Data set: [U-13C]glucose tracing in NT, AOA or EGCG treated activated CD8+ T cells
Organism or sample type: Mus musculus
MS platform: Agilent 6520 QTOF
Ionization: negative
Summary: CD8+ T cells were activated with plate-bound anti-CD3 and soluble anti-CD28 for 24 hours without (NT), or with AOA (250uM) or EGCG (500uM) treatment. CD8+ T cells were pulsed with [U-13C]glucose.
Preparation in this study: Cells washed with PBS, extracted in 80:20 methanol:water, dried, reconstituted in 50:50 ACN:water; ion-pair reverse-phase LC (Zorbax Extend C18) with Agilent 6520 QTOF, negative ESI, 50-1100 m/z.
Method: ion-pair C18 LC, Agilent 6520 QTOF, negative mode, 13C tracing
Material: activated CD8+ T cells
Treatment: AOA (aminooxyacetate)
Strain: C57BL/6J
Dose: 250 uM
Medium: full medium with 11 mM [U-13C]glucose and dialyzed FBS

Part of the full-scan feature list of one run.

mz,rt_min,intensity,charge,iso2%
361.000,3.02,2.3e3,-,-
234.995,3.02,1.7e3,-,-
267.002,3.02,1.5e3,-,-
419.007,3.02,1.5e3,-,-
221.000,3.02,1.2e3,-,-
168.994,3.02,1.1e3,-,-
465.010,3.03,1.3e3,-,-
192.996,3.03,1.3e3,-,-
385.007,3.03,1.6e3,-,-
491.010,3.03,1.3e3,-,-
149.027,3.03,1.2e3,-,-
328.998,3.03,1.8e3,-,-
213.002,3.03,1.6e3,-,-
191.006,3.03,1.6e3,-,-
485.008,3.03,1.5e3,-,-
349.006,3.03,1.4e3,-,-
429.008,3.03,1.3e3,-,-
333.004,3.04,1.7e3,-,-
399.011,3.04,1.6e3,-,-
127.002,3.04,1.5e3,-,-
413.003,3.04,1.3e3,-,-
347.002,3.04,1.3e3,-,-
260.993,3.04,1.2e3,-,-
271.009,3.04,1.2e3,-,-
471.008,3.04,1.2e3,-,-
292.995,3.04,1.2e3,-,-
180.992,3.05,1.7e3,-,-
236.995,3.05,1.7e3,-,-
403.005,3.05,1.4e3,-,-
373.003,3.05,2.6e3,-,-
351.000,3.05,1.9e3,-,-
317.004,3.05,1.7e3,-,-
403.010,3.05,1.6e3,-,-
487.010,3.05,1.5e3,-,-
321.006,3.05,2.1e3,-,-
409.003,3.05,1.4e3,-,-
449.008,3.05,1.3e3,-,-
252.996,3.05,1.2e3,-,-
213.006,3.06,2.0e3,-,-
447.010,3.06,1.3e3,-,-
427.009,3.06,1.3e3,-,-
294.128,3.06,1.2e3,-,-
200.998,3.06,1.2e3,-,-
249.978,3.06,1.1e3,-,-
447.015,3.06,1.1e3,-,-
287.004,3.07,1.6e3,-,-
363.006,3.07,1.6e3,-,-
431.005,3.07,1.6e3,-,-
238.997,3.07,1.4e3,-,-
451.011,3.07,1.4e3,-,-
255.013,3.07,1.2e3,-,-
505.013,3.07,1.1e3,-,-
319.003,3.07,2.2e3,-,-
387.010,3.07,1.8e3,-,-
441.004,3.07,1.6e3,-,-
117.003,3.07,1.5e3,-,-
241.006,3.08,3.1e3,-,-
423.004,3.08,2.0e3,-,-
274.997,3.08,1.8e3,-,-
411.007,3.08,1.4e3,-,-
497.011,3.08,1.1e3,-,-
437.009,3.08,1.8e3,1,-
303.003,3.08,1.5e3,-,-
343.002,3.09,2.5e3,-,-
489.006,3.09,1.4e3,-,-
117.007,3.10,1.4e3,-,-
273.013,3.10,2.3e3,-,-
483.010,3.10,1.2e3,-,-
309.000,3.11,3.0e3,-,-
325.004,3.11,1.8e3,-,-
224.999,3.11,1.8e3,-,-
378.999,3.11,1.8e3,-,-
213.004,3.11,1.7e3,-,-
236.998,3.11,1.3e3,-,-
311.001,3.11,1.3e3,-,-
461.010,3.11,1.2e3,-,-
257.000,3.11,1.8e3,-,-
451.013,3.11,1.7e3,-,-
247.000,3.11,1.6e3,-,-
271.008,3.11,1.2e3,-,-
339.004,3.11,2.6e3,-,-
264.008,3.11,1.3e3,-,-
431.010,3.12,1.4e3,-,-
457.008,3.12,1.3e3,-,-
252.999,3.12,1.2e3,-,-
301.003,3.12,2.0e3,-,-
317.003,3.12,1.7e3,-,-
467.007,3.12,1.2e3,-,-
363.006,3.13,1.4e3,-,-
267.110,3.13,2.3e3,-,-
239.000,3.13,1.5e3,-,-
374.999,3.13,1.9e3,-,-
347.000,3.13,1.5e3,-,-
443.006,3.13,1.3e3,-,-
207.002,3.14,1.6e3,-,-
397.002,3.14,1.5e3,-,-
377.008,3.14,1.4e3,-,-
365.009,3.14,1.3e3,-,-
353.009,3.14,1.4e3,-,-
425.004,3.14,1.4e3,-,-
367.001,3.14,1.3e3,-,-
487.017,3.14,1.2e3,-,-
385.005,3.15,1.6e3,-,-
262.997,3.15,1.5e3,-,-
260.997,3.15,1.5e3,-,-
220.999,3.16,1.4e3,-,-
365.013,3.16,1.4e3,-,-
389.008,3.16,1.3e3,-,-
441.001,3.16,1.6e3,-,-
327.000,3.16,1.9e3,-,-
294.130,3.16,1.9e3,-,-
419.012,3.16,1.8e3,-,-
381.002,3.16,1.6e3,-,-
349.004,3.16,1.5e3,-,-
331.005,3.16,1.5e3,-,-
335.002,3.17,1.7e3,-,-
453.005,3.17,1.4e3,-,-
186.995,3.17,1.3e3,-,-
345.127,3.17,3.2e3,1,-
196.023,3.18,1.2e3,-,-
360.177,3.18,4.1e3,1,-
328.999,3.18,1.5e3,-,-
385.003,3.18,1.5e3,-,-
411.001,3.18,1.4e3,-,-
235.001,3.18,1.3e3,-,-
194.103,3.18,3.4e3,-,-
330.077,3.18,3.1e3,-,-
277.139,3.18,1.7e3,-,-
267.002,3.18,1.4e3,-,-
377.003,3.19,1.4e3,-,-
260.996,3.19,1.2e3,-,-
274.998,3.20,1.8e3,-,-
371.005,3.20,1.7e3,-,-
263.001,3.20,1.6e3,-,-
313.004,3.20,1.6e3,-,-
303.007,3.20,1.4e3,-,-
311.003,3.20,1.3e3,-,-
191.008,3.20,1.6e3,-,-
278.992,3.20,1.6e3,-,-
479.017,3.20,1.1e3,-,-
244.992,3.21,3.3e3,-,-
274.994,3.21,1.7e3,-,-
283.004,3.21,1.7e3,-,-
318.999,3.21,2.1e3,-,-
253.003,3.21,1.3e3,-,-
463.013,3.21,1.2e3,-,-
295.002,3.22,1.9e3,-,-
334.999,3.22,1.8e3,-,-
236.996,3.22,1.7e3,-,-
230.997,3.22,1.7e3,-,-
273.010,3.22,2.6e3,-,-
357.001,3.22,2.4e3,-,-
481.008,3.22,1.6e3,-,-
411.007,3.22,1.5e3,-,-
303.001,3.22,1.5e3,-,-
461.006,3.22,1.2e3,-,-
223.010,3.23,2.0e3,-,-
234.997,3.23,1.7e3,-,-
397.005,3.23,1.6e3,-,-
329.002,3.23,1.5e3,-,-
220.996,3.23,1.8e3,-,-
409.005,3.23,1.7e3,-,-
427.001,3.23,1.5e3,-,-
175.003,3.23,1.4e3,-,-
457.011,3.23,1.3e3,-,-
197.807,3.24,2.3e3,-,-
369.005,3.24,2.0e3,-,-
280.998,3.24,1.9e3,-,-
365.011,3.24,1.6e3,-,-
315.005,3.24,1.5e3,-,-
205.013,3.24,1.2e3,-,-
503.008,3.24,1.1e3,1,-
285.002,3.24,1.8e3,-,-
405.008,3.24,2.1e3,-,-
367.006,3.24,2.0e3,-,-
330.998,3.24,1.8e3,-,-
431.011,3.24,1.8e3,-,-
252.999,3.24,1.6e3,-,-
251.001,3.25,2.0e3,-,-
127.003,3.25,1.6e3,-,-
433.017,3.25,1.5e3,-,-
339.002,3.25,2.8e3,-,-
114.994,3.25,2.3e3,-,-
274.998,3.25,2.1e3,-,-
195.810,3.25,2.0e3,-,-
445.014,3.25,1.3e3,-,-
391.005,3.26,2.6e3,-,-
419.009,3.26,2.0e3,-,-
230.993,3.26,1.9e3,-,-
246.999,3.26,1.9e3,-,-
487.007,3.26,1.7e3,-,-
159.006,3.26,1.7e3,-,-
283.008,3.26,1.6e3,-,-
531.004,3.26,1.5e3,-,-
407.001,3.26,1.4e3,-,-
429.015,3.26,1.4e3,-,-
381.003,3.26,1.7e3,-,-
377.007,3.26,1.6e3,-,-
501.015,3.26,1.5e3,-,-
387.012,3.26,1.9e3,-,-
168.993,3.26,1.3e3,-,-
220.999,3.27,1.8e3,-,-
509.010,3.27,1.2e3,-,-
477.013,3.27,1.4e3,-,-
445.008,3.28,1.5e3,-,-
465.018,3.28,1.4e3,-,-
175.004,3.28,1.3e3,-,-
539.016,3.28,1.2e3,-,-
359.000,3.28,2.7e3,-,-
423.007,3.28,2.3e3,-,-
223.011,3.28,2.1e3,-,-
289.010,3.28,1.9e3,-,-
363.006,3.28,1.9e3,-,-
497.017,3.28,1.3e3,-,-
186.995,3.28,1.2e3,-,-
287.002,3.29,2.2e3,-,-
435.008,3.29,1.7e3,-,-
278.994,3.29,1.6e3,-,-
170.995,3.29,1.4e3,-,-
192.997,3.29,2.1e3,-,-
271.010,3.29,1.7e3,-,-
329.004,3.29,1.7e3,-,-
439.012,3.29,1.5e3,-,-
92.996,3.29,1.2e3,-,-
295.005,3.29,2.3e3,-,-
228.996,3.29,2.2e3,-,-
389.003,3.29,1.8e3,-,-
311.006,3.29,1.3e3,-,-
234.996,3.30,1.9e3,-,-
303.009,3.30,1.9e3,-,-
349.006,3.30,1.8e3,-,-
411.012,3.30,1.6e3,-,-
188.993,3.30,1.4e3,-,-
387.009,3.30,2.2e3,-,-
433.011,3.30,2.2e3,-,-
327.000,3.31,2.5e3,-,-
321.007,3.31,2.3e3,1,-
437.011,3.31,2.2e3,-,-
379.003,3.31,2.0e3,-,-
255.011,3.31,1.9e3,-,-
239.001,3.31,1.9e3,-,-
325.000,3.31,2.5e3,-,-
283.004,3.31,1.9e3,-,-
479.017,3.31,1.4e3,-,-
309.001,3.31,3.6e3,-,-
273.013,3.31,2.9e3,-,-
283.007,3.31,1.9e3,-,-
101.019,3.31,1.9e3,-,-
435.007,3.31,1.7e3,-,-
142.997,3.31,1.4e3,-,-
261.005,3.31,1.3e3,-,-
519.022,3.31,1.2e3,-,-
355.010,3.32,2.8e3,-,-
281.003,3.32,2.3e3,-,-
236.997,3.32,2.1e3,-,-
287.006,3.32,2.1e3,1,-
132.922,3.32,2.1e3,-,-
439.008,3.32,1.9e3,-,-
235.001,3.32,1.8e3,-,-
421.009,3.32,1.7e3,-,-
411.007,3.32,1.6e3,-,-
503.016,3.32,1.2e3,-,-
276.996,3.32,4.1e3,-,-
289.007,3.32,2.6e3,-,-
192.994,3.32,2.4e3,-,-
237.000,3.32,2.0e3,-,-
409.009,3.32,1.7e3,-,-
142.994,3.32,1.5e3,-,-
264.009,3.32,1.3e3,-,-
509.017,3.32,1.2e3,-,-
275.001,3.33,2.4e3,-,-
349.008,3.33,2.1e3,-,-
483.019,3.33,1.5e3,-,-
441.007,3.33,1.8e3,-,-
205.010,3.33,1.6e3,-,-
268.998,3.33,3.1e3,-,-
224.999,3.33,2.3e3,-,-
280.999,3.33,2.2e3,-,-
419.012,3.33,2.0e3,-,-
278.997,3.33,1.8e3,-,-
170.992,3.33,1.6e3,-,-
445.009,3.33,1.5e3,-,-
295.003,3.34,2.3e3,-,-
353.007,3.34,2.1e3,-,-
175.007,3.34,1.6e3,-,-
291.006,3.34,4.1e3,-,-
180.992,3.34,3.0e3,-,-
357.001,3.34,2.7e3,-,-
333.008,3.34,2.5e3,-,-
262.999,3.34,2.0e3,-,-
447.011,3.34,1.6e3,-,-
530.998,3.34,1.3e3,-,-
209.003,3.35,4.3e3,-,-
241.006,3.35,4.0e3,-,-
144.922,3.35,3.6e3,-,-
451.017,3.35,1.7e3,-,-
92.995,3.35,1.5e3,-,-
134.893,3.35,1.3e3,-,-
545.022,3.35,1.2e3,-,-
341.003,3.35,3.5e3,-,-
373.007,3.35,3.4e3,-,-
305.009,3.35,2.5e3,-,-
115.920,3.35,1.9e3,-,-
477.017,3.35,1.5e3,-,-
201.001,3.35,1.5e3,-,-
210.996,3.35,1.3e3,-,-
279.061,3.35,4.1e3,-,-
295.010,3.35,2.4e3,-,-
435.010,3.35,1.8e3,-,-
397.012,3.35,1.7e3,-,-
483.011,3.35,1.7e3,-,-
151.001,3.35,1.4e3,-,-
507.014,3.35,1.4e3,-,-
339.005,3.36,2.7e3,-,-
337.009,3.36,2.4e3,-,-
207.004,3.36,2.0e3,-,-
257.000,3.36,2.3e3,-,-
159.041,3.36,2.1e3,-,-
313.003,3.36,1.9e3,-,-
242.996,3.36,1.9e3,-,-
473.005,3.36,1.8e3,-,-
580.995,3.36,1.2e3,-,-
301.005,3.37,2.9e3,-,-
453.011,3.37,1.7e3,1,-
465.013,3.37,1.6e3,-,-
170.995,3.37,1.5e3,-,-
210.999,3.37,1.4e3,-,-
505.010,3.37,1.4e3,-,-
527.015,3.37,1.4e3,-,-
401.011,3.37,2.3e3,-,-
230.999,3.37,2.0e3,-,-
485.008,3.37,1.5e3,-,-
527.024,3.37,1.2e3,-,-
249.975,3.37,1.2e3,-,-
191.010,3.37,2.0e3,-,-
199.804,3.37,1.2e3,-,-
383.010,3.38,2.4e3,-,-
159.007,3.38,2.0e3,-,-
236.997,3.38,1.9e3,-,-
429.011,3.38,1.7e3,-,-
471.010,3.38,1.5e3,-,-
530.997,3.38,1.4e3,-,-
507.020,3.38,1.2e3,-,-
148.028,3.38,1.1e3,-,-
407.005,3.38,2.0e3,-,-
393.005,3.38,1.9e3,-,-
242.998,3.38,1.6e3,-,-
427.012,3.38,1.5e3,-,-
503.012,3.38,1.3e3,-,-
101.933,3.38,1.1e3,-,-
403.010,3.39,2.0e3,-,-
191.006,3.39,2.0e3,-,-
445.014,3.39,1.9e3,-,-
227.971,3.39,1.3e3,-,-
164.011,3.39,1.2e3,-,-
387.014,3.39,2.2e3,-,-
443.010,3.39,1.6e3,-,-
205.014,3.39,1.6e3,-,-
189.008,3.39,1.3e3,-,-
509.024,3.39,1.2e3,-,-
219.104,3.39,1.1e3,-,-
269.000,3.39,2.9e3,-,-
451.011,3.39,2.3e3,-,-
231.001,3.39,2.0e3,-,-
311.003,3.39,1.7e3,-,-
489.011,3.39,1.4e3,-,-
168.993,3.40,2.2e3,-,-
407.009,3.40,1.7e3,-,-
467.010,3.40,1.5e3,-,-
543.015,3.40,1.2e3,-,-
323.008,3.40,3.2e3,-,-
218.995,3.40,2.6e3,-,-
303.005,3.40,2.1e3,-,-
371.006,3.40,2.1e3,-,-
375.005,3.40,2.1e3,-,-
315.008,3.40,1.9e3,-,-
175.009,3.40,1.4e3,-,-
561.020,3.40,1.2e3,-,-
307.002,3.41,3.1e3,-,-
333.012,3.41,2.5e3,-,-
469.014,3.41,2.0e3,-,-
293.003,3.41,1.7e3,-,-
139.002,3.41,1.6e3,-,-
116.003,3.41,1.5e3,-,-
477.020,3.41,1.4e3,-,-
295.015,3.41,2.5e3,-,-
361.007,3.41,2.1e3,-,-
329.005,3.41,2.1e3,-,-
223.009,3.41,2.1e3,-,-
363.011,3.41,2.0e3,-,-
447.014,3.41,1.7e3,-,-
461.014,3.41,1.6e3,-,-
201.004,3.41,1.3e3,-,-
153.002,3.41,1.2e3,-,-
268.997,3.42,3.0e3,-,-
213.002,3.42,2.5e3,-,-
278.996,3.42,1.8e3,-,-
397.011,3.42,1.8e3,-,-
189.005,3.42,1.6e3,-,-
515.017,3.42,1.5e3,-,-
